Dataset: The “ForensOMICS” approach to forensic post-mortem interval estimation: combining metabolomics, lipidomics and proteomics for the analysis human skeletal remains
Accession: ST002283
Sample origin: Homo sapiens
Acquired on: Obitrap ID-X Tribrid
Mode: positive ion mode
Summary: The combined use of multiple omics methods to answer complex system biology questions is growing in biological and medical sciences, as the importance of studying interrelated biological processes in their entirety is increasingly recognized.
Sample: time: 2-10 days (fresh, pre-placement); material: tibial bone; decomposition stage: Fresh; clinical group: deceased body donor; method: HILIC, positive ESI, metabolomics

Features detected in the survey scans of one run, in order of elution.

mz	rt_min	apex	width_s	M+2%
226.1542	2.62	9.4e4	5	-
165.1015	2.62	9.3e4	2	-
138.0544	2.62	9.0e4	2	-
351.2008	2.62	9.0e4	3	-
181.1329	2.62	8.6e4	4	-
307.1278	2.62	8.3e4	2	-
210.1228	2.62	8.2e4	3	-
244.1281	2.62	8.2e4	3	-
215.1381	2.62	7.9e4	4	-
193.0965	2.62	7.6e4	3	-
243.1330	2.63	3.0e5	7	-
356.3514	2.63	2.9e5	3	-
328.2318	2.63	2.9e5	4	-
141.0653	2.63	2.8e5	3	-
371.1917	2.63	2.7e5	5	-
241.1173	2.63	2.6e5	5	-
402.3569	2.63	2.6e5	2	-
333.2524	2.63	2.4e5	3	-
522.3362	2.63	2.3e5	3	-
177.1015	2.63	2.3e5	3	-
452.2492	2.63	2.3e5	4	-
111.0548	2.63	2.2e5	5	-
155.0809	2.63	2.2e5	4	-
214.2157	2.63	2.2e5	5	-
271.2370	2.63	2.1e5	2	-
323.1698	2.63	2.1e5	3	-
128.0701	2.63	2.1e5	3	-
317.2575	2.63	2.0e5	3	-
293.2100	2.63	2.0e5	3	-
541.2612	2.63	2.0e5	2	-
167.0809	2.63	2.0e5	6	-
357.3464	2.63	1.9e5	2	-
383.2283	2.63	1.8e5	7	-
171.1121	2.63	1.7e5	3	-
459.2789	2.63	1.7e5	3	-
353.1809	2.63	1.7e5	3	-
364.1848	2.63	1.6e5	6	-
142.0857	2.63	1.6e5	5	-
330.3355	2.63	1.5e5	2	-
350.2682	2.63	1.4e5	2	-
353.2174	2.63	1.4e5	3	-
341.2174	2.63	1.4e5	6	-
258.1439	2.63	1.4e5	3	-
427.2175	2.63	1.4e5	3	-
760.5819	2.63	1.4e5	3	-
372.3466	2.63	1.3e5	3	-
173.1278	2.63	1.2e5	3	-
284.1229	2.63	1.1e5	3	-
378.2002	2.63	1.1e5	3	-
352.1845	2.63	9.0e4	3	-
308.1589	2.63	8.6e4	6	-
407.1895	2.63	8.6e4	4	-
135.0548	2.63	8.1e4	4	-
263.1378	2.63	7.5e4	3	-
199.1433	2.63	7.4e4	2	-
256.1744	2.64	3.7e5	4	-
471.7946	2.65	3.2e5	3	-
308.1206	2.65	2.7e5	4	-
108.0552	2.65	2.1e5	4	-
453.7843	2.65	2.0e5	5	-
592.7523	2.65	1.8e5	6	-
622.1027	2.65	1.6e5	5	-
337.1839	2.65	1.4e5	6	-
363.1635	2.65	1.4e5	6	-
157.0965	2.65	1.3e5	8	-
596.1416	2.66	4.3e5	5	-
527.9027	2.66	4.3e5	7	-
505.3882	2.66	4.1e5	6	-
535.3983	2.66	4.1e5	6	-
581.7005	2.66	3.8e5	5	-
753.4685	2.66	3.8e5	6	-
298.1751	2.66	3.8e5	6	-
141.1017	2.66	3.1e5	3	-
392.7481	2.66	3.1e5	5	-
256.1282	2.66	3.0e5	6	-
792.5601	2.66	2.9e5	5	-
372.2588	2.66	2.9e5	2	-
296.1029	2.66	2.9e5	3	-
581.1484	2.66	2.8e5	3	-
157.1693	2.66	2.8e5	3	-
294.1049	2.66	2.7e5	5	-
370.7351	2.66	2.6e5	4	-
401.2383	2.66	2.6e5	6	-
410.1660	2.66	2.6e5	4	-
129.1017	2.66	2.5e5	8	-
453.2083	2.66	2.5e5	2	-
799.5542	2.66	2.5e5	3	-
365.1565	2.66	2.3e5	3	-
569.3124	2.66	2.2e5	3	-
285.2890	2.66	2.1e5	3	-
583.1465	2.66	1.9e5	3	-
400.2545	2.66	1.9e5	3	-
596.7110	2.66	1.8e5	4	-
212.1273	2.66	1.7e5	5	-
409.1828	2.66	1.7e5	4	-
518.3148	2.66	1.7e5	8	-
638.9701	2.66	1.7e5	3	-
821.5680	2.66	1.5e5	7	-
482.4038	2.66	1.5e5	8	-
568.3978	2.66	1.5e5	3	-
430.2639	2.66	1.5e5	5	-
539.0478	2.66	1.4e5	6	-
367.1587	2.66	1.4e5	2	-
254.1490	2.66	1.3e5	5	-
570.4551	2.66	1.3e5	5	-
705.0097	2.66	1.3e5	5	-
215.1018	2.66	1.3e5	6	-
817.6412	2.66	1.3e5	5	-
393.1732	2.66	1.3e5	5	-
194.1168	2.66	1.2e5	7	-
151.0860	2.66	1.2e5	6	-
836.5857	2.66	1.2e5	8	-
607.0929	2.66	1.2e5	13	-
345.1759	2.66	1.2e5	3	-
858.5995	2.66	1.2e5	7	-
196.1073	2.66	1.1e5	5	-
328.1491	2.66	1.1e5	9	-
385.2553	2.66	1.1e5	5	-
562.3386	2.66	1.1e5	5	-
174.1118	2.66	1.1e5	5	-
222.1227	2.66	1.1e5	3	-
366.1625	2.66	9.6e4	3	-
749.0360	2.66	9.6e4	5	-
153.1017	2.66	9.2e4	9	-
552.4814	2.66	9.0e4	11	-
606.3642	2.66	8.8e4	5	-
256.1898	2.66	8.5e4	2	-
350.1696	2.66	8.0e4	6	-
339.2017	2.66	7.9e4	7	-
394.3515	2.66	7.2e4	5	-
274.2730	2.67	4.3e5	3	-
143.0810	2.67	3.4e5	3	-
601.2805	2.67	2.4e5	2	-
414.7611	2.67	2.3e5	3	-
436.7742	2.67	1.4e5	3	-
442.3518	2.67	1.2e5	6	-
271.1279	2.67	1.2e5	8	-
297.1543	2.67	1.2e5	7	-
230.2470	2.67	8.5e4	2	-
338.1676	2.68	3.1e5	3	-
229.1538	2.68	2.7e5	7	-
112.0752	2.68	2.2e5	5	-
301.1859	2.68	2.2e5	5	-
424.2185	2.68	2.1e5	4	-
301.2839	2.68	1.9e5	3	-
357.1761	2.68	1.7e5	5	-
191.0808	2.68	1.7e5	3	-
646.4667	2.68	1.6e5	12	-
483.3753	2.68	1.5e5	21	-
226.1178	2.68	1.5e5	5	-
734.5184	2.68	1.4e5	7	-
294.1424	2.68	1.1e5	3	-
528.4047	2.68	1.1e5	20	-
512.3060	2.68	9.6e4	4	-
843.5803	2.68	8.9e4	7	-
583.0735	2.68	8.9e4	7	-
208.1073	2.68	8.7e4	7	-
636.7780	2.68	8.5e4	8	-
872.5388	2.69	4.0e5	4	-
472.2739	2.69	3.8e5	4	-
311.1680	2.69	3.7e5	3	-
265.1150	2.69	3.3e5	4	-
175.1071	2.69	2.6e5	5	-
916.5653	2.69	2.6e5	4	-
183.1121	2.69	2.1e5	18	-
186.1482	2.69	1.6e5	4	-
195.1120	2.69	1.5e5	12	-
231.0967	2.69	1.0e5	4	-
506.2574	2.69	1.0e5	3	-
324.1155	2.69	9.9e4	3	-
316.2472	2.69	8.7e4	2	-
497.3078	2.69	8.0e4	2	-
306.1415	2.69	7.2e4	3	-
682.4951	2.70	3.5e5	7	-
813.5704	2.70	3.5e5	7	-
835.5831	2.70	2.5e5	5	-
960.5914	2.70	2.4e5	4	-
298.1387	2.70	2.3e5	8	-
287.2068	2.70	2.0e5	3	-
609.3074	2.70	2.0e5	3	-
841.5204	2.70	2.0e5	6	-
816.6379	2.70	2.0e5	6	-
772.6111	2.70	1.9e5	6	-
148.0864	2.70	1.7e5	2	-
390.7324	2.70	1.7e5	4	-
253.1154	2.70	1.6e5	5	-
756.5319	2.70	1.6e5	5	-
277.1901	2.70	1.5e5	3	-
521.2552	2.70	1.5e5	2	-
640.5335	2.70	1.4e5	7	-
526.4296	2.70	1.4e5	6	-
428.2482	2.70	1.4e5	5	-
314.2678	2.70	1.4e5	4	-
653.3339	2.70	1.4e5	2	-
563.7356	2.70	1.3e5	5	-
832.6326	2.70	1.3e5	9	-
534.0505	2.70	1.3e5	6	-
438.3779	2.70	1.3e5	6	-
159.0759	2.70	1.2e5	3	-
949.7189	2.70	1.1e5	7	-
